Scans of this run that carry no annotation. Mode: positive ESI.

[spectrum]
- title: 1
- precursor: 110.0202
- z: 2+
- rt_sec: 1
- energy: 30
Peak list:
68.9934:3
77.9988:74
78.5002:4
86.0065:3
86.5057:3
87.0041:100
87.5054:6
88.0042:7
89.5068:24
98.5121:20
99.5123:4
110.0202:3
113.9638:36
131.9744:14

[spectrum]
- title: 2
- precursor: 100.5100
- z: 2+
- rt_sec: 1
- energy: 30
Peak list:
45.4825:16
46.1554:15
55.0543:19
59.0606:100
60.0444:18
67.2800:19
67.5103:23
67.9925:14
70.0129:30
79.0179:82
102.0354:16

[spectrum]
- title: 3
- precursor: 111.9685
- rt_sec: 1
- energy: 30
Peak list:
42.0340:22
70.9420:4
71.9403:2
78.9990:11
79.9967:4
88.0043:100
89.0021:45
90.0007:3
91.0059:2
97.0097:21
98.0074:11
100.0116:5
101.0114:2
111.9686:2

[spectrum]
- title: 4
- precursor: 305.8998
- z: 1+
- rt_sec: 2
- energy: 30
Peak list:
68.6345:28
95.2282:37
96.6667:28
117.7688:28
130.8656:30
208.5332:28
253.8821:100
274.1981:30

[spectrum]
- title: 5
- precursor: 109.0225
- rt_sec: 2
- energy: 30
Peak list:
42.0340:23
68.9934:2
77.0012:6
77.9988:59
86.0065:10
87.0041:100
96.0094:2
98.0143:1

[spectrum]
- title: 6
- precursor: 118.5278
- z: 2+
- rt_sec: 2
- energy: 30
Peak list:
55.0543:7
58.0655:6
59.0732:16
65.1376:6
72.0810:100
76.9332:60
94.9437:16
96.5150:14
113.9639:26
131.9745:5
151.6714:5
158.9875:5
192.0942:5
221.3238:5

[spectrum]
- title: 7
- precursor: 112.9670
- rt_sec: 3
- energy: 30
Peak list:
42.0340:20
70.9420:5
71.9405:7
72.9373:80
79.9968:12
80.9957:3
89.0021:100
90.0008:19
90.9479:12
91.0009:2
98.0075:22
99.0062:5
101.0113:5
112.9670:3

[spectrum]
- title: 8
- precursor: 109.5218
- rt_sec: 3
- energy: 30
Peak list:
42.0340:23
68.9935:2
77.0013:4
77.9989:62
86.0066:6
87.0041:100
88.0044:2
90.0083:1
96.0094:2
98.0141:2
99.0135:1

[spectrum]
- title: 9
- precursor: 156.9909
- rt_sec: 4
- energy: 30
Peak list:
72.9374:9
74.9377:22
92.9482:8
97.0077:6
106.9922:23
112.9766:7
113.9639:12
114.9657:10
115.9643:100
116.9617:12
125.0028:25
133.9750:17
134.9725:5
156.9908:4

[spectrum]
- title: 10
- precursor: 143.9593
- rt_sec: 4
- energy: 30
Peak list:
62.9292:9
97.0078:5
98.0601:5
99.0442:6
103.9557:6
113.9640:3
114.9658:5
116.9721:6
117.9800:9
118.9678:6
120.0238:40
120.9651:12
121.9664:100
141.9833:6

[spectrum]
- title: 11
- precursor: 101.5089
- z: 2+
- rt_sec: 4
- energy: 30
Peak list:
49.4996:2
56.9649:22
58.5047:9
59.0605:4
61.0073:4
67.5100:18
70.0127:38
76.5152:3
79.0180:100
79.5197:2
81.5205:4
88.0233:23
90.5260:14
99.5312:2

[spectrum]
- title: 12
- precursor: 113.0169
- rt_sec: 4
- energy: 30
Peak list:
42.0340:19
70.9419:2
71.9404:6
72.9373:61
79.9967:9
80.9955:3
89.0021:100
90.0008:20
90.9479:12
91.0005:4
98.0074:26
99.0061:6
100.0055:1
101.0113:5

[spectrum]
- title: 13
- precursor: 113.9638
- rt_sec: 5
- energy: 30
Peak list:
42.0339:4
44.0495:1
71.9404:4
72.9373:100
73.9377:2
80.9954:2
90.0009:23
90.9478:26
91.0007:9
99.0061:8
100.0062:2
100.9433:1
108.9583:1
113.9638:44

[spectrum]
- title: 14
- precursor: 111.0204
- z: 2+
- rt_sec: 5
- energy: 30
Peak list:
77.9989:56
78.9991:11
87.0042:100
88.0044:90
89.0020:21
89.5069:17
90.5070:11
97.0097:15
98.5122:19
99.5124:42
100.5101:11
113.9639:30
115.9643:12
131.9745:13

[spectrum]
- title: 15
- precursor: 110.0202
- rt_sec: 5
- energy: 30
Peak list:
42.0340:27
68.9935:2
77.0012:2
77.9988:58
78.9990:4
86.0065:4
87.0041:100
88.0043:36
90.0082:1
96.0094:1
97.0096:5
98.0141:1
99.0136:1
110.0202:3

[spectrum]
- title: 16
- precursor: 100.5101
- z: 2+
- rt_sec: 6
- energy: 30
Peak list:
45.8986:19
48.2016:18
59.0606:100
70.0128:33
71.9347:19
79.0181:73
81.9980:24
102.4266:22
135.5514:22
169.4140:21
183.1446:22

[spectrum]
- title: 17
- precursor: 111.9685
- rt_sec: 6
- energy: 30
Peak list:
42.0340:23
78.9991:11
79.9967:5
88.0044:100
89.0021:47
90.0006:3
91.0058:1
97.0097:20
98.0074:10
100.0128:3
101.0112:1

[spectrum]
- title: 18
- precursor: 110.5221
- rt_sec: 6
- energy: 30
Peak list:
42.0340:31
68.9935:2
77.9989:54
78.9990:8
87.0042:100
88.0043:66
89.0017:2
90.0083:1
96.0094:2
97.0097:11
99.0136:1
100.0129:1

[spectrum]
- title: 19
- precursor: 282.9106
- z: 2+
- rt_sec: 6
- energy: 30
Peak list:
66.8906:15
77.4905:16
89.0598:16
97.3682:16
108.8540:16
117.0006:17
208.8849:28
213.8895:76
218.8667:29
231.9000:100
236.8803:78
241.8858:69
259.8963:36
534.1908:18

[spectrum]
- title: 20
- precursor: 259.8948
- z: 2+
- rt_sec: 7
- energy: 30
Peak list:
58.7058:23
83.7156:24
93.4736:28
131.4100:28
173.8708:48
191.8808:28
207.8761:94
225.8867:100
235.8711:53
253.8827:37
420.7385:26

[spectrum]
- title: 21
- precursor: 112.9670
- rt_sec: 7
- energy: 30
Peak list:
42.0340:16
70.9418:1
70.9920:1
71.9405:2
72.9373:17
79.9967:9
80.9957:1
89.0021:100
90.0008:17
90.9479:4
91.0007:3
98.0074:25
99.0061:5
101.0111:5

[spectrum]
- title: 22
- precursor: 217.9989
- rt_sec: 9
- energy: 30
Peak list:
55.0384:75
119.9217:74
194.9440:100

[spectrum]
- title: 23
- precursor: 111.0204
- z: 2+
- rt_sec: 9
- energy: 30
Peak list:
77.9988:27
78.9990:12
87.0041:50
88.0043:100
88.5029:8
89.0020:23
90.5070:12
97.0096:17
98.5122:9
99.5124:44
100.5100:12
113.9638:14
115.9642:12
133.9748:11

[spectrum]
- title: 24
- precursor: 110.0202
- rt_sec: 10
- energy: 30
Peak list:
42.0340:30
68.9935:2
77.0012:2
77.9989:52
78.9990:8
86.0066:4
87.0042:100
88.0043:76
90.0085:1
96.0094:2
97.0097:13
98.0141:1
99.0136:1
110.0203:2

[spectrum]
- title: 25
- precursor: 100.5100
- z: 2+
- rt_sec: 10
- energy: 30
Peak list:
59.0606:71
69.0596:39
70.0131:51
73.6471:39
79.0181:65
88.0043:100
90.0914:37
115.0843:44

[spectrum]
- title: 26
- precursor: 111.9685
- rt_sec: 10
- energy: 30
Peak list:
42.0340:23
78.9990:11
79.9967:5
88.0044:100
89.0021:49
90.0006:3
97.0097:19
98.0074:9
100.0136:3
101.0112:1

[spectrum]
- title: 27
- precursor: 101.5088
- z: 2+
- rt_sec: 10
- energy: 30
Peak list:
49.4996:2
56.9649:21
58.5046:9
59.0605:6
61.0074:7
67.5100:14
70.0127:40
76.5153:3
79.0180:100
79.5197:2
81.5207:4
88.0232:25
90.5260:13
99.5313:3

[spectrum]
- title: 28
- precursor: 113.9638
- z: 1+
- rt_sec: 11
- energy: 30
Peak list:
42.0339:10
44.0496:3
55.9346:1
71.9404:5
72.9373:100
80.9954:3
90.0008:58
90.9478:41
91.0006:17
99.0061:18
100.0060:7
102.0106:2
108.9585:4
113.9638:48

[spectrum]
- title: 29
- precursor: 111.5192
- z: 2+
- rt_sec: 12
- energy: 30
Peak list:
78.9990:11
88.0043:100
88.5029:7
89.0020:36
90.5070:10
91.5047:5
97.0096:17
98.0073:7
99.5123:43
100.5100:16
115.9642:13
117.9596:5
133.9748:11
138.9802:6

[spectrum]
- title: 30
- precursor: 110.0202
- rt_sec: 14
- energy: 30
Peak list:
42.0340:31
68.9935:2
77.0012:2
77.9988:49
78.9990:7
86.0065:4
87.0041:100
88.0043:77
96.0094:2
97.0097:15
98.0143:2
99.0135:1
110.0203:2

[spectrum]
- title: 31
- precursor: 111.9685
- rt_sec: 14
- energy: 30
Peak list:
42.0340:22
78.9990:11
79.9967:5
88.0044:100
89.0020:48
90.0007:3
97.0097:20
98.0074:10
100.0134:3
101.0111:2

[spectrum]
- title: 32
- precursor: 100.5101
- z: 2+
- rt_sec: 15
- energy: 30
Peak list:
59.0606:97
70.0127:49
79.0180:100
89.0023:63
146.1758:28

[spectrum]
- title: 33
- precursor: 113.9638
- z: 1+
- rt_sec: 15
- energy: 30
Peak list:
42.0339:8
44.0496:4
55.9346:2
71.9403:4
72.9372:100
73.9377:2
80.9957:3
90.0008:48
90.9478:43
91.0006:18
99.0061:16
100.0060:6
108.9584:5
113.9638:46

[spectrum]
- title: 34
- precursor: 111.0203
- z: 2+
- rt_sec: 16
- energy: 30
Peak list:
77.9988:25
78.9990:11
87.0041:52
88.0043:100
88.5029:7
89.0020:25
90.5070:10
97.0097:18
98.5121:8
99.5123:43
100.5100:12
113.9638:14
115.9642:13
133.9748:12

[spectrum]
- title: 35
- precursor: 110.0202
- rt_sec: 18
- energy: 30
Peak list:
42.0340:27
68.9935:2
77.0012:2
77.9988:43
78.9990:6
86.0065:4
87.0041:100
88.0043:64
96.0094:3
97.0097:13
99.0135:1
110.0202:2

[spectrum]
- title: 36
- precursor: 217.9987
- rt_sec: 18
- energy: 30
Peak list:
52.0875:100
205.1332:84
212.3150:86

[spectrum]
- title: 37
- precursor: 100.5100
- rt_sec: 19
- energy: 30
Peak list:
55.0545:33
59.0607:88
79.0180:70
88.0045:100
88.0237:55
89.0024:70

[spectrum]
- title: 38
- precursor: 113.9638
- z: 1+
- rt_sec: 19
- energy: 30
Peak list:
42.0340:6
44.0496:3
55.9345:2
71.9404:5
72.9373:100
73.9377:2
81.9956:2
90.0008:39
90.9478:44
91.0006:14
99.0061:12
100.0060:5
108.9585:6
113.9638:46

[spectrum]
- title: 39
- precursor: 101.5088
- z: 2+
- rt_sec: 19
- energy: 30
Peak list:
56.9649:21
58.5047:8
59.0606:4
61.0077:3
67.5100:18
70.0127:35
76.5151:4
79.0180:100
79.5197:3
81.5205:4
85.0284:2
88.0233:23
90.5259:9
99.5314:3

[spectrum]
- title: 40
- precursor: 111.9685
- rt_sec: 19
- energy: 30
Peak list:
42.0340:18
78.9991:7
79.9968:3
88.0044:100
89.0021:48
90.0007:4
97.0097:24
98.0074:11
100.0132:3
101.0111:1

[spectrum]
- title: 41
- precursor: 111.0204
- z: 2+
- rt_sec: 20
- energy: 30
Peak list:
77.9989:24
78.9990:10
87.0042:54
88.0043:100
88.5029:7
89.0020:25
90.5070:9
97.0097:20
98.5122:9
99.5124:40
100.5100:12
113.9639:13
115.9643:12
133.9749:10

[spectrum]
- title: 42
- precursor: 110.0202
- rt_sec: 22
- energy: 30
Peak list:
42.0339:29
59.0493:2
68.9934:3
77.0012:2
77.9988:72
78.9989:8
86.0065:4
87.0041:100
88.0042:86
90.0083:2
97.0096:9
98.0143:5
99.0136:2
110.0201:8

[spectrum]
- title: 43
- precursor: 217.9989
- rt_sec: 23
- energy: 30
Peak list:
65.0421:59
84.0560:71
194.9417:100
207.8764:99
208.0145:79
208.8814:70

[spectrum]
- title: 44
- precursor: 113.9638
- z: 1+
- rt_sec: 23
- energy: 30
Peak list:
42.0340:5
44.0496:3
55.9346:2
71.9404:3
72.9373:100
73.9378:1
80.9953:2
90.0008:29
90.9478:45
91.0006:10
99.0061:9
100.0058:4
108.9584:6
113.9638:45

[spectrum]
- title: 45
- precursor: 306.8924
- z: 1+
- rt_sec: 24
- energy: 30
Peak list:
155.1050:10
183.8965:10
195.9869:11
237.8714:12
240.7370:9
255.8813:100
256.8835:12
283.8761:12

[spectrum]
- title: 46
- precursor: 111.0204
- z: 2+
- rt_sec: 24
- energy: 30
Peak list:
77.9988:27
78.9990:8
87.0042:60
88.0043:100
89.0020:26
90.5070:8
97.0097:19
98.5122:9
99.5124:38
100.5101:11
113.9639:15
115.9642:12
131.9745:8
133.9749:9

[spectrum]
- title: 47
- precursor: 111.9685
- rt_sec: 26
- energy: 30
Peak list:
42.0339:19
70.9420:1
78.9990:8
79.9967:4
88.0043:100
89.0020:49
90.0007:4
97.0097:24
98.0073:12
100.0129:3
101.0115:1

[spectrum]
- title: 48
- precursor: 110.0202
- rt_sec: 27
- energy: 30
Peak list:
42.0339:27
59.0492:2
68.9934:3
77.0012:3
77.9988:74
78.9989:7
86.0065:3
87.0041:100
88.0042:77
90.0083:2
97.0096:7
98.0144:6
107.0198:3
110.0201:8

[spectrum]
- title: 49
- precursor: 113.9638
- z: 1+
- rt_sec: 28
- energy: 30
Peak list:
42.0340:4
44.0496:2
55.9345:2
71.9402:2
72.9373:100
73.9379:1
80.9960:1
90.0009:22
90.9479:49
91.0007:7
99.0061:8
100.0059:4
108.9585:6
113.9639:46

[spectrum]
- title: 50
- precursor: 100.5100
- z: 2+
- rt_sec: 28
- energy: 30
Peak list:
50.1418:18
51.4173:18
52.5089:16
56.9651:20
59.0607:100
60.2481:18
67.6077:16
79.0182:52
88.0044:96
89.0021:74
97.0098:27
98.0071:19
115.9650:23
116.9725:21

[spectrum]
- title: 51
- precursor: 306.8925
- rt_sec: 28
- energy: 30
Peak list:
61.9820:10
221.8751:10
237.8725:20
255.8819:100

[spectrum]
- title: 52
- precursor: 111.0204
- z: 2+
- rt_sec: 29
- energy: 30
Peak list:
77.9989:29
78.9990:7
87.0042:67
88.0043:100
89.0020:24
89.5069:8
97.0097:21
98.5122:9
99.5124:39
100.5100:11
113.9639:16
115.9643:11
131.9744:9
133.9749:9

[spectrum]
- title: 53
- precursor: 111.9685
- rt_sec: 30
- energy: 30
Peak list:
42.0340:18
70.9420:2
78.9990:8
79.9967:4
88.0043:100
89.0020:49
90.0006:4
97.0097:24
98.0074:11
100.0136:2
101.0109:1

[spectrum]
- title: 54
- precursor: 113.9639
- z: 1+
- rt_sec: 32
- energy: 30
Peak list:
42.0340:3
44.0496:3
55.9345:2
71.9402:2
72.9373:100
73.9377:1
80.9956:1
90.0008:18
90.9478:50
91.0006:6
99.0062:6
100.0057:3
108.9586:6
113.9638:45

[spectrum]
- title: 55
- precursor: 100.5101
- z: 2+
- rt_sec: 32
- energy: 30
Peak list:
52.0826:11
56.9650:21
58.5047:13
59.0603:63
65.2227:12
69.0327:11
79.0181:46
88.0044:100
88.0233:35
88.5041:13
89.0020:37
97.0099:19
113.3491:12
115.9638:17

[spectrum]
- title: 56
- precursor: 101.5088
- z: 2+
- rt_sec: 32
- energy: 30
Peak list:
56.9649:26
58.5046:10
59.0606:6
60.0447:3
61.0075:4
67.5101:20
70.0127:41
76.5154:3
79.0180:100
79.5203:3
81.5209:2
85.0285:4
88.0232:28
90.5262:9

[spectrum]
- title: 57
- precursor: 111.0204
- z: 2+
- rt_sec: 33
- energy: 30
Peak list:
77.9989:34
78.9990:8
87.0042:76
88.0043:100
89.0020:26
89.5069:10
97.0097:19
98.5122:11
99.5124:39
100.5100:10
113.9639:18
115.9642:11
131.9744:10
133.9749:8

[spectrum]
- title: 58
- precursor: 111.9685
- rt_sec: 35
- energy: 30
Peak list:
42.0339:19
70.9419:2
78.9990:8
79.9967:4
88.0043:100
89.0020:48
90.0006:4
97.0096:26
98.0073:14
99.0058:1
100.0134:2
101.0109:1

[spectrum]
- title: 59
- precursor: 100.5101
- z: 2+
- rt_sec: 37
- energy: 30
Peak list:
55.0545:20
56.9650:17
59.0605:63
60.0444:12
70.0129:14
79.0179:48
83.0861:10
88.0043:100
88.0234:19
89.0021:39
97.0096:34
98.0074:18
133.9759:14

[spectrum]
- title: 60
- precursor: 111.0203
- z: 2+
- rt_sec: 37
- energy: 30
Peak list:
77.9989:39
87.0042:94
87.5056:9
88.0043:100
88.5030:12
89.0020:25
89.5069:12
97.0097:22
98.5121:13
99.5124:41
100.5101:11
113.9639:21
115.9642:11
131.9745:12

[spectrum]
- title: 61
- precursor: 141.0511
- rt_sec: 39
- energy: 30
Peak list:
56.9423:18
82.0139:47
97.9690:36
100.0245:75
100.9671:6
101.0254:8
113.9639:100
116.9724:49
117.9700:22
117.9799:14
118.0350:15
118.9677:44
123.0408:7
131.9745:16

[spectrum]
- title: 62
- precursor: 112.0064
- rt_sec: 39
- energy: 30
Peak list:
42.0339:25
70.9799:5
78.9990:8
84.0114:6
88.0044:100
88.9914:9
89.0019:56
91.0059:7
97.0096:26
98.0073:15
100.0112:16
101.0252:5
102.0220:10
107.0010:6

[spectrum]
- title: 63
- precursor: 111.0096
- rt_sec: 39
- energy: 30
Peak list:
42.0339:22
68.9823:18
77.9988:15
78.9990:7
82.0139:23
86.9931:29
87.0040:39
88.0043:100
89.0019:24
97.0097:22
98.0073:6
100.0116:13
100.0244:34
105.0034:20

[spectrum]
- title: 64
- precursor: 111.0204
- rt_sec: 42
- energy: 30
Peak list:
42.0340:24
68.9823:6
77.9988:21
78.9990:7
82.0139:8
86.9936:12
87.0041:54
88.0043:100
89.0019:24
97.0097:24
98.0073:6
100.0115:11
100.0245:15
105.0034:11

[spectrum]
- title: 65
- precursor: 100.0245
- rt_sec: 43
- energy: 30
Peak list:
40.9874:32
42.0341:21
59.0606:24
82.0139:60
83.0139:16
88.0042:34
100.0244:100

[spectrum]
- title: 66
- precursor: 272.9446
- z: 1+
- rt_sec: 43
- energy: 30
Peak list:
90.9768:100
204.9583:1
221.9318:1

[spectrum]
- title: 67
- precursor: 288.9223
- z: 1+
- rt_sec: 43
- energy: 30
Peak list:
90.9768:100
132.1024:1
220.9353:6

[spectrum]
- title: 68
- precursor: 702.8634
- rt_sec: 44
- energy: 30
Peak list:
90.9768:14
158.9643:28
226.9519:100
227.9554:2
294.9392:1
362.9268:3

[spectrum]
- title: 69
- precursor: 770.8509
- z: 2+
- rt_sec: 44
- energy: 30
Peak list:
158.9643:14
226.9520:100
227.9553:2
294.9394:4
362.9272:13
430.9142:4

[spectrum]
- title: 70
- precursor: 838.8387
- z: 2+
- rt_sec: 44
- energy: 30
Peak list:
158.9644:9
226.9520:100
227.9553:3
294.9396:7
362.9271:26
363.9308:1
430.9144:10
498.9017:1

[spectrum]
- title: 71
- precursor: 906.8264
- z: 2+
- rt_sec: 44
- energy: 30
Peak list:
158.9644:8
226.9521:100
226.9740:2
227.9557:2
294.9396:8
362.9272:35
363.9303:1
430.9147:16
498.9032:3
566.8901:2

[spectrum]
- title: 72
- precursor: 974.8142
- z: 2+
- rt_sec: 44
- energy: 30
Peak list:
158.9643:9
226.9520:100
227.9558:2
294.9395:11
362.9272:52
363.9307:2
430.9145:29
431.9186:1
498.9018:5
566.8893:4
634.8813:2
702.8631:1

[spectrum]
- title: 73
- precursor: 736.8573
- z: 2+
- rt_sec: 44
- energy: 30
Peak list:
158.9643:28
226.9520:100
227.9553:3
242.9260:2
294.9392:6
362.9273:33
363.9296:2
430.9142:22
431.9194:2
498.9014:3

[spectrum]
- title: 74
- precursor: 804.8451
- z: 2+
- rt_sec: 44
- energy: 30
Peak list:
158.9644:28
226.9282:2
226.9520:100
227.9560:2
242.9257:3
260.8991:1
294.9398:9
362.9270:41
362.9862:1
363.9315:2
430.9146:37
431.9173:3
498.9036:8
566.8817:4

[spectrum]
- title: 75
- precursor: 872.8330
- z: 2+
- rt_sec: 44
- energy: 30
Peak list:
158.9644:27
226.9520:100
227.9557:3
242.9262:3
260.8972:1
294.9388:7
362.9272:48
430.9143:53
430.9899:2
431.9186:3
498.9004:14
566.8898:11
634.8759:3
702.8619:2

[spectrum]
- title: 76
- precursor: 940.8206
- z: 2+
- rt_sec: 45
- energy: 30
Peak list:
158.9645:25
226.9520:100
227.9567:3
242.9263:5
294.9393:7
362.9270:49
363.9328:3
430.9145:65
430.9895:3
431.9203:3
498.9008:20
566.8900:18
634.8766:8
702.8690:5

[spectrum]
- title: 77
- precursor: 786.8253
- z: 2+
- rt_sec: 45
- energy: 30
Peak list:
158.9642:7
174.9384:13
226.9520:47
227.9560:1
242.9259:100
243.9294:2
258.8997:1
294.9410:2
310.9146:5
362.9278:8
378.9010:8
430.9150:4
446.8868:2

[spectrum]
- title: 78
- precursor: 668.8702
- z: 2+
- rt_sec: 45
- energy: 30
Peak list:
158.9644:33
226.9107:2
226.9522:100
226.9820:2
227.9564:4
242.9272:4
294.9398:6
332.2769:2
333.8713:2
362.9266:22
430.9137:12
794.9370:2
1195.6769:2
1228.5939:2

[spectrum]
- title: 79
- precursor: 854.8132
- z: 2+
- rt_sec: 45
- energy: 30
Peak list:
158.9644:5
174.9388:7
226.9521:52
242.9259:100
243.9311:2
258.8989:1
294.9398:3
310.9141:8
362.9271:13
378.9013:19
379.9071:1
430.9149:8
446.8901:6
498.9012:2

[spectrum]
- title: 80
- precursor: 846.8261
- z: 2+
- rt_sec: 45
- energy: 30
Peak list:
158.9645:18
174.9389:11
226.9236:6
226.9519:100
227.9562:3
242.9259:43
294.9420:7
310.9164:3
362.9272:48
378.9003:16
430.9141:50
446.8880:12
498.9013:12
566.8856:5

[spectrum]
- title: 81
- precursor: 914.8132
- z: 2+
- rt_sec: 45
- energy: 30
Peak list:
158.9646:29
174.9388:9
226.9522:100
226.9791:7
242.9254:48
294.9397:10
362.9274:59
378.9028:19
430.9135:76
430.9797:6
446.8873:23
498.9037:27
566.8885:18
634.8787:8

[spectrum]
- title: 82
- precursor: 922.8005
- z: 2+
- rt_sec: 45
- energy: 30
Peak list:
158.9644:6
174.9382:7
226.9520:54
242.9259:100
243.9297:2
294.9402:4
310.9140:10
362.9272:21
378.9010:26
430.9145:11
446.8886:9
498.9057:3
514.8758:2
566.8898:2

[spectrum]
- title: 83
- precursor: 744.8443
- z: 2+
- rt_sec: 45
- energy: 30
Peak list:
158.9649:30
174.9393:7
226.9524:100
242.9263:47
268.8486:9
294.9401:8
362.9269:40
378.9000:15
396.0827:7
430.9143:38

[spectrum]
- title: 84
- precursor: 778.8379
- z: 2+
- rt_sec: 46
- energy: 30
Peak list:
158.9644:26
174.9388:9
219.8766:5
226.9520:100
242.9259:45
246.9505:6
294.9406:10
362.9266:45
378.9008:13
410.8846:5
414.9934:5
430.9149:36
498.9019:11
973.6163:6

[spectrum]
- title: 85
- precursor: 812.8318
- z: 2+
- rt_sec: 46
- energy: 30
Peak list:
151.8729:10
158.9637:25
226.9522:100
242.9264:48
362.9266:48
430.9149:45
794.6586:11

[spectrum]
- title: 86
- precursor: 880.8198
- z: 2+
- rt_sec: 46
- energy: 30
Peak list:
158.9641:29
226.9518:100
242.9262:50
362.9276:52
430.9143:53
498.8980:16
566.8914:18
791.2277:14
942.7667:15
965.3304:15
1668.2849:18

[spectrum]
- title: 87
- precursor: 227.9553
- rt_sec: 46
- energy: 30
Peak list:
90.9768:100
91.9803:3
158.9646:2

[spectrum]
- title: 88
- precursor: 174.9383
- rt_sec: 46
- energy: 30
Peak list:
47.4111:80
48.4745:100
55.8914:97
103.6849:88
114.0210:89

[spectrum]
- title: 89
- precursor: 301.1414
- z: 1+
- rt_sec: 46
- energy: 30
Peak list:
154.9313:68
301.1435:100

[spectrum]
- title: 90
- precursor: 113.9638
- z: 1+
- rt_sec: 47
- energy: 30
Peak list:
42.0339:3
44.0496:5
69.0702:2
70.0289:2
71.9406:3
72.9373:100
90.0009:12
90.9479:35
91.0008:3
98.9260:2
99.0060:2
108.9586:3
113.9638:39

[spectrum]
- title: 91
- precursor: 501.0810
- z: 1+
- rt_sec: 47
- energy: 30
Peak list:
161.8638:1
203.0528:11
218.9851:2
230.9827:1
232.9890:3
233.9010:2
353.3958:1
365.1059:100
366.1096:10
387.0879:7

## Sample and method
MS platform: Thermo Orbitrap Exploris 120
Sample: group: psychrophile; method: positive ion mode; strain: isolate B61; treatment: psychrophilic isolate inoculated, 6.5 C for 10 days; material: sterilized milk culture; chromatography: Reversed phase; ACQUITY UPLC HSS T3 (150 x 2.1mm,1.8um)
Data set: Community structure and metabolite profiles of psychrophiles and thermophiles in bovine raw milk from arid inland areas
